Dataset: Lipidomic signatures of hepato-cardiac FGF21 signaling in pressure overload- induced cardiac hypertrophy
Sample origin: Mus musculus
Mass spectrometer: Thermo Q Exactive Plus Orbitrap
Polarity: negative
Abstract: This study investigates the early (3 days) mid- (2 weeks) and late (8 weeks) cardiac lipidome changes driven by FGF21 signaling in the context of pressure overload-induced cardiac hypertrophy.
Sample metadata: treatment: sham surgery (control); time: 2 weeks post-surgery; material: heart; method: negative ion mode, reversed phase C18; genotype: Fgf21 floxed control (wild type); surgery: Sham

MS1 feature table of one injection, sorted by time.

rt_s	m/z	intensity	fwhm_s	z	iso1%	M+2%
571	751.539	7.2e4	13	-	-	-
572	875.476	1.9e5	7	-	-	-
572	747.518	1.1e5	9	-	-	-
572	367.004	6.9e4	9	-	-	-
573	200.858	3.2e5	7	-	-	-
573	820.588	1.3e5	5	-	-	-
573	195.006	9.5e4	7	-	-	-
573	258.901	9.4e4	15	-	-	-
573	399.010	9.2e4	9	-	-	-
573	201.858	8.8e4	6	-	-	-
573	349.014	1.0e5	11	-	-	-
573	267.010	8.7e4	10	-	-	-
573	859.532	8.0e4	6	-	-	-
573	625.517	7.4e4	7	-	-	-
573	461.044	6.8e4	8	-	-	-
573	541.051	6.7e4	5	-	-	-
574	848.456	2.3e5	6	1	57	-
574	722.503	1.3e5	6	1	47	-
574	477.038	6.8e4	15	-	-	-
575	940.472	3.3e5	18	-	-	-
575	736.530	2.7e5	10	1	44	-
575	906.624	2.1e5	12	-	-	-
575	746.713	1.2e5	6	-	-	-
575	152.996	9.9e4	4	-	-	-
575	483.009	9.1e4	35	-	-	-
575	565.049	8.4e4	31	-	-	-
575	1029.538	7.4e4	5	-	-	-
575	513.019	6.5e4	21	-	-	-
577	212.910	1.1e5	5	-	-	-
577	216.992	7.3e4	64	-	-	-
577	317.007	8.6e4	6	-	-	-
577	653.045	7.1e4	96	-	-	-
578	170.986	1.8e5	31	-	-	-
578	789.614	1.5e5	7	-	-	-
578	778.618	1.4e5	8	-	-	-
578	819.577	1.2e5	8	-	-	-
578	245.004	8.7e4	57	-	-	-
578	230.988	7.5e4	8	-	-	-
578	726.547	1.3e5	9	1	63	-
578	772.596	7.4e4	8	-	-	-
578	619.022	6.9e4	31	-	-	-
579	212.997	1.2e5	14	-	-	-
579	176.997	1.0e5	27	-	-	-
579	465.018	9.9e4	38	-	-	-
579	579.028	9.7e4	15	-	-	-
579	152.996	9.1e4	6	-	-	-
579	369.036	9.1e4	27	-	-	-
579	397.031	9.0e4	33	-	-	-
579	391.227	8.2e4	38	-	-	-
579	173.002	7.5e4	13	-	-	-
579	389.006	6.7e4	13	-	-	-
580	777.614	2.7e5	9	-	-	-
580	497.025	1.0e5	33	-	-	-
580	583.040	8.2e4	65	-	-	-
580	897.459	7.7e4	8	1	68	-
580	320.998	7.2e4	59	-	-	-
580	287.013	6.6e4	54	-	-	-
580	255.006	6.4e4	29	-	-	-
580	218.988	1.2e5	13	-	-	-
580	509.025	7.5e4	39	-	-	-
580	331.003	7.1e4	9	-	-	-
580	537.018	7.0e4	84	-	-	-
581	351.009	1.3e5	31	-	-	-
581	559.022	7.1e4	29	-	-	-
581	198.941	6.7e4	35	-	-	-
582	767.544	3.2e5	9	-	-	-
582	838.597	2.1e5	9	1	44	-
582	298.996	1.1e5	7	-	-	-
582	160.892	1.0e5	23	-	-	-
582	358.996	7.6e4	27	-	-	-
582	784.551	7.6e4	18	2	62	-
582	201.940	7.4e4	29	-	-	-
582	525.056	7.0e4	26	-	-	-
582	190.887	6.8e4	16	-	-	-
582	771.576	1.9e5	11	1	41	-
582	746.514	1.1e5	25	-	-	-
582	161.893	7.4e4	26	-	-	-
582	433.049	7.4e4	31	-	-	-
582	635.054	6.5e4	16	-	-	-
583	978.524	2.1e5	17	-	-	-
583	162.892	1.5e5	26	-	-	-
583	289.012	1.0e5	30	-	-	-
583	202.939	7.6e4	29	-	-	-
583	431.033	6.5e4	32	-	-	-
583	679.059	6.5e4	58	-	-	-
584	241.010	1.5e5	30	-	-	-
584	945.573	1.4e5	16	1	44	-
584	156.894	1.3e5	12	-	-	-
584	575.016	6.9e4	3	-	-	-
584	764.553	6.7e4	6	-	-	-
584	569.024	7.3e4	25	-	-	-
584	224.998	7.2e4	23	-	-	-
585	792.578	1.3e5	13	1	55	-
585	152.996	1.0e5	6	-	-	-
585	899.583	9.3e4	19	-	-	-
585	821.568	7.9e4	14	1	65	-
585	575.053	7.2e4	51	-	-	-
585	385.012	7.1e4	28	-	-	-
585	523.041	6.6e4	27	-	-	-
586	355.020	1.6e5	31	-	-	-
586	220.887	1.1e5	9	-	-	-
586	206.972	1.1e5	19	-	-	-
586	593.044	8.8e4	34	-	-	-
586	367.021	7.7e4	27	-	-	-
586	247.020	6.7e4	4	-	-	-
586	180.972	6.7e4	16	-	-	-
586	214.993	1.0e5	29	-	-	-
586	419.033	9.8e4	61	-	-	-
586	847.583	9.7e4	16	-	-	-
586	547.059	6.6e4	29	-	-	-
587	944.570	2.1e5	18	-	-	-
587	898.581	1.6e5	18	-	-	-
587	403.022	9.0e4	28	-	-	-
587	313.012	7.7e4	15	-	-	-
587	230.988	7.2e4	4	-	-	-
587	451.003	7.0e4	63	-	-	-
587	435.028	6.6e4	61	-	-	-
587	778.541	2.6e5	15	1	50	-
587	820.564	1.7e5	14	-	-	-
587	273.017	1.2e5	25	-	-	-
587	447.028	1.1e5	30	-	-	-
587	479.034	9.7e4	34	-	-	-
587	301.012	9.3e4	59	-	-	-
587	853.644	8.5e4	13	-	-	-
587	266.990	7.1e4	63	-	-	-
587	363.009	7.1e4	29	-	-	-
588	455.014	1.1e5	16	-	-	-
588	212.997	1.1e5	9	-	-	-
588	209.004	1.0e5	33	-	-	-
588	187.977	1.0e5	17	-	-	-
588	561.037	8.9e4	67	-	-	-
588	300.992	8.4e4	28	-	-	-
588	435.008	7.0e4	29	-	-	-
588	180.991	6.5e4	26	-	-	-
588	178.977	7.8e4	23	-	-	-
588	252.991	7.0e4	34	-	-	-
588	194.923	6.6e4	31	-	-	-
589	794.572	1.2e5	10	-	-	-
589	451.039	8.7e4	35	-	-	-
589	187.106	8.0e4	58	-	-	-
589	230.988	7.7e4	8	-	-	-
589	335.014	7.6e4	20	-	-	-
589	513.036	7.3e4	33	-	-	-
589	477.018	7.1e4	35	-	-	-
589	403.002	6.8e4	16	-	-	-
589	605.044	6.6e4	15	-	-	-
590	291.008	1.4e5	30	-	-	-
590	341.004	1.4e5	34	-	-	-
590	800.561	1.1e5	12	-	-	-
590	340.860	1.1e5	13	-	-	-
590	315.008	8.0e4	33	-	-	-
590	182.986	7.4e4	39	-	-	-
590	164.996	7.4e4	67	-	-	-
590	249.016	7.1e4	55	-	-	-
590	754.540	6.7e4	9	-	-	-
590	379.021	6.5e4	17	-	-	-
590	401.043	6.4e4	35	-	-	-
591	162.998	9.8e4	32	-	-	-
591	152.996	9.8e4	9	-	-	-
591	223.019	8.2e4	29	-	-	-
591	281.006	8.1e4	60	-	-	-
591	601.031	7.5e4	36	-	-	-
591	481.030	7.1e4	26	-	-	-
591	255.026	6.6e4	62	-	-	-
591	579.065	6.6e4	25	-	-	-
591	247.000	1.5e5	41	-	-	-
591	865.453	1.4e5	11	1	48	-
591	387.027	1.2e5	28	-	-	-
591	215.013	7.5e4	29	-	-	-
591	475.022	7.2e4	26	-	-	-
591	399.027	7.2e4	24	-	-	-
591	565.012	6.8e4	58	-	-	-
592	804.557	3.3e5	10	1	54	15
592	173.925	1.1e5	16	-	-	-
592	501.036	1.0e5	28	-	-	-
592	321.018	8.6e4	31	-	-	-
592	257.005	8.3e4	29	-	-	-
592	353.005	8.0e4	47	-	-	-
592	525.019	7.7e4	37	-	-	-
592	719.534	6.7e4	16	-	-	-
593	341.858	1.4e5	11	-	-	-
593	365.025	8.8e4	34	-	-	-
594	342.856	1.7e5	9	-	-	-
594	259.001	1.5e5	27	-	-	-
594	373.011	1.4e5	58	-	-	-
594	188.997	1.3e5	39	-	-	-
594	276.992	7.6e4	36	-	-	-
594	195.007	7.1e4	21	-	-	-
594	581.025	6.7e4	29	-	-	-
595	437.023	1.2e5	35	-	-	-
595	192.988	9.2e4	28	-	-	-
595	185.002	7.8e4	32	-	-	-
595	851.565	6.4e4	29	-	-	-
595	197.002	9.8e4	30	-	-	-
595	551.034	8.7e4	29	-	-	-
595	154.991	8.2e4	35	-	-	-
595	607.059	6.8e4	20	-	-	-
595	327.008	6.8e4	13	-	-	-
595	393.020	6.4e4	20	-	-	-
596	307.003	8.1e4	57	-	-	-
596	332.998	7.3e4	32	-	-	-
596	395.015	6.8e4	33	-	-	-
596	421.012	6.7e4	30	-	-	-
596	615.047	6.5e4	35	-	-	-
597	308.998	9.7e4	34	-	-	-
597	529.031	9.0e4	70	-	-	-
597	511.040	8.4e4	38	-	-	-
597	220.984	7.1e4	67	-	-	-
597	493.013	6.6e4	30	-	-	-
598	152.996	9.0e4	9	-	-	-
598	230.988	7.6e4	5	-	-	-
598	467.034	6.8e4	37	-	-	-
598	712.529	8.1e4	15	-	-	-
599	212.910	1.4e5	10	-	-	-
599	608.527	1.1e5	10	1	62	-
599	891.469	1.0e5	9	-	-	-
599	369.000	7.9e4	33	-	-	-
600	423.008	8.9e4	64	-	-	-
600	336.994	8.2e4	24	-	-	-
600	445.012	8.1e4	63	-	-	-
600	411.010	7.1e4	30	-	-	-
600	752.553	8.1e4	9	-	-	-
600	575.017	6.8e4	17	-	-	-
600	171.019	6.8e4	64	-	-	-
601	413.026	8.6e4	53	-	-	-
601	418.997	7.0e4	16	-	-	-
601	477.038	6.8e4	21	-	-	-
601	489.038	6.8e4	6	-	-	-
601	515.015	8.5e4	63	-	-	-
601	503.016	6.8e4	68	-	-	-
601	631.042	6.7e4	43	-	-	-
602	169.086	8.5e4	87	-	-	-
602	587.036	8.4e4	22	-	-	-
602	637.033	7.9e4	49	-	-	-
603	267.010	8.1e4	18	-	-	-
603	285.001	6.8e4	15	-	-	-
603	258.901	2.3e5	5	-	-	-
603	445.032	9.3e4	9	-	-	-
603	297.163	7.6e4	33	-	-	-
603	240.990	6.5e4	59	-	-	-
604	791.620	2.4e5	13	-	-	-
604	381.020	8.5e4	28	-	-	-
604	429.037	7.4e4	58	-	-	-
604	834.529	2.7e5	22	1	53	-
604	815.629	2.1e5	15	1	52	-
604	910.431	1.0e5	13	1	81	-
604	765.844	8.6e4	10	1	54	-
604	623.054	7.7e4	34	-	-	-
604	202.996	6.6e4	6	-	-	-
605	763.570	2.5e5	22	1	30	-
605	317.007	9.3e4	22	-	-	-
605	419.258	9.0e4	13	-	-	-
605	909.432	8.4e4	13	-	-	-
605	299.016	8.2e4	27	-	-	-
606	914.471	2.8e5	20	-	-	-
606	912.431	1.4e5	10	1	46	-
606	541.031	8.5e4	10	-	-	-
606	784.551	8.2e4	9	-	-	-
606	331.023	7.0e4	16	-	-	-
606	531.010	6.4e4	15	-	-	-
607	801.565	2.7e5	11	1	39	-
607	545.026	7.8e4	36	-	-	-
607	906.432	7.1e4	9	-	-	-
607	669.040	6.5e4	25	-	-	-
607	810.566	9.6e4	12	-	-	-
607	771.555	7.7e4	6	-	-	-
607	363.029	7.1e4	22	-	-	-
608	609.039	9.0e4	19	-	-	-
608	557.026	6.5e4	31	-	-	-
608	491.034	6.5e4	29	-	-	-
608	431.016	9.5e4	13	-	-	-
608	549.038	7.7e4	29	-	-	-
608	377.025	7.3e4	174	-	-	-
608	555.030	7.0e4	16	-	-	-
608	485.025	6.9e4	59	-	-	-
608	467.014	6.9e4	59	-	-	-
608	190.993	6.7e4	43	-	-	-
609	513.019	1.0e5	25	-	-	-
609	369.000	8.7e4	27	-	-	-
609	347.014	7.2e4	20	-	-	-
610	584.527	2.6e5	7	1	36	-
610	527.035	9.8e4	38	-	-	-
610	212.997	8.3e4	9	-	-	-
610	665.044	8.0e4	6	-	-	-
610	259.901	7.9e4	18	-	-	-
610	914.434	7.4e4	10	-	-	-
610	629.025	7.3e4	61	-	-	-
610	475.022	7.3e4	25	-	-	-
610	605.027	7.0e4	44	-	-	-
611	874.471	1.4e5	8	1	60	-
611	842.465	1.4e5	12	1	73	-
611	549.018	7.4e4	20	-	-	-
611	693.038	6.7e4	37	-	-	-
611	559.022	8.3e4	25	-	-	-
611	202.856	7.7e4	20	-	-	-
611	591.048	7.6e4	27	-	-	-
611	417.001	6.7e4	10	-	-	-
612	258.901	3.1e5	17	-	-	-
612	201.858	2.4e5	22	-	-	-
612	339.009	1.1e5	22	-	-	-
612	611.034	9.7e4	58	-	-	-
612	569.024	9.0e4	187	-	-	-
612	157.900	8.0e4	18	-	-	-
612	571.041	6.6e4	26	-	-	-
612	180.991	6.5e4	31	-	-	-
613	257.005	8.0e4	29	-	-	-
613	641.045	7.7e4	54	-	-	-
613	643.041	7.5e4	89	-	-	-
613	523.040	6.5e4	27	-	-	-
614	152.996	9.2e4	9	-	-	-
614	367.004	8.4e4	23	-	-	-
614	449.007	7.7e4	46	-	-	-
614	943.490	6.9e4	8	-	-	-
614	198.864	1.3e5	20	-	-	-
614	577.032	8.7e4	7	-	-	-
614	161.912	8.1e4	15	-	-	-
615	860.543	9.0e4	11	1	57	-
615	185.002	6.8e4	23	-	-	-
616	233.004	1.2e5	25	-	-	-
616	940.488	1.2e5	9	-	-	-
616	265.011	1.1e5	22	-	-	-
616	224.998	6.6e4	26	-	-	-
616	212.910	2.4e5	17	-	-	-
616	820.586	1.3e5	9	1	59	-
616	230.988	7.4e4	13	-	-	-
616	381.000	6.4e4	17	-	-	-
617	154.991	7.2e4	26	-	-	-
617	195.007	6.6e4	37	-	-	-
618	152.996	9.7e4	15	-	-	-
618	401.006	9.3e4	24	-	-	-
618	657.057	8.1e4	22	-	-	-
618	276.992	7.9e4	22	-	-	-
619	818.572	2.5e5	11	1	53	-
619	215.845	1.3e5	10	-	-	-
619	212.997	9.6e4	7	-	-	-
619	840.614	1.5e5	13	1	51	-
619	953.486	7.7e4	8	-	-	-
620	321.018	8.3e4	22	-	-	-
620	182.986	7.3e4	19	-	-	-
620	173.925	7.0e4	11	-	-	-
620	199.850	6.5e4	8	-	-	-
621	222.999	1.1e5	23	-	-	-
621	176.997	9.4e4	14	-	-	-
621	332.999	7.3e4	24	-	-	-
621	206.972	7.1e4	19	-	-	-
621	343.853	6.9e4	8	-	-	-
621	467.034	6.9e4	32	-	-	-
622	342.856	2.9e5	10	-	-	-
622	868.609	2.2e5	14	1	53	19
622	217.009	6.5e4	29	-	-	-
622	421.012	6.4e4	25	-	-	-
623	834.603	1.4e5	12	-	-	-
623	695.505	1.1e5	17	-	-	-
623	308.998	1.0e5	26	-	-	-
623	229.009	9.4e4	26	-	-	-
623	194.988	9.1e4	29	-	-	-
623	335.014	7.7e4	26	-	-	-
623	341.858	1.4e5	10	-	-	-
623	291.008	1.3e5	24	-	-	-
623	187.977	9.6e4	11	-	-	-
623	315.008	8.8e4	24	-	-	-
623	230.988	7.8e4	14	-	-	-
625	726.546	1.1e5	11	-	-	-
625	395.015	8.1e4	23	-	-	-
625	363.010	7.5e4	29	-	-	-
625	385.011	7.3e4	31	-	-	-
625	1029.539	7.3e4	9	1	76	-
625	255.006	6.5e4	28	-	-	-
628	712.530	3.1e5	12	1	47	-
628	890.471	1.5e5	11	-	-	-
629	451.039	7.7e4	23	-	-	-
629	351.009	1.1e5	28	-	-	-
629	459.028	6.4e4	15	-	-	-
631	810.528	1.2e5	12	1	39	-
631	299.016	7.8e4	20	-	-	-
631	413.006	7.3e4	60	-	-	-
631	1486.086	2.0e5	7	1	68	37
631	840.471	1.1e5	10	-	-	-
631	285.001	6.9e4	5	-	-	-
631	239.014	6.7e4	8	-	-	-
632	159.978	1.4e5	41	-	-	-
633	317.007	8.0e4	11	-	-	-
633	481.013	8.0e4	20	-	-	-
633	439.003	6.7e4	10	-	-	-
633	839.600	1.6e5	13	-	-	-
633	399.010	9.4e4	16	-	-	-
633	245.004	7.8e4	7	-	-	-
634	157.900	7.4e4	25	-	-	-
634	573.057	6.6e4	12	-	-	-
635	427.022	8.9e4	24	-	-	-
635	152.995	8.2e4	12	-	-	-
635	850.469	2.3e5	12	-	-	-
635	639.029	6.7e4	30	-	-	-
636	766.589	1.6e5	11	-	-	-
636	613.517	1.2e5	10	-	-	-
636	917.436	1.0e5	12	-	-	-
636	411.010	7.1e4	10	-	-	-
637	878.478	1.4e5	11	-	-	-
637	868.482	8.9e4	11	-	-	-
637	627.029	7.8e4	12	-	-	-
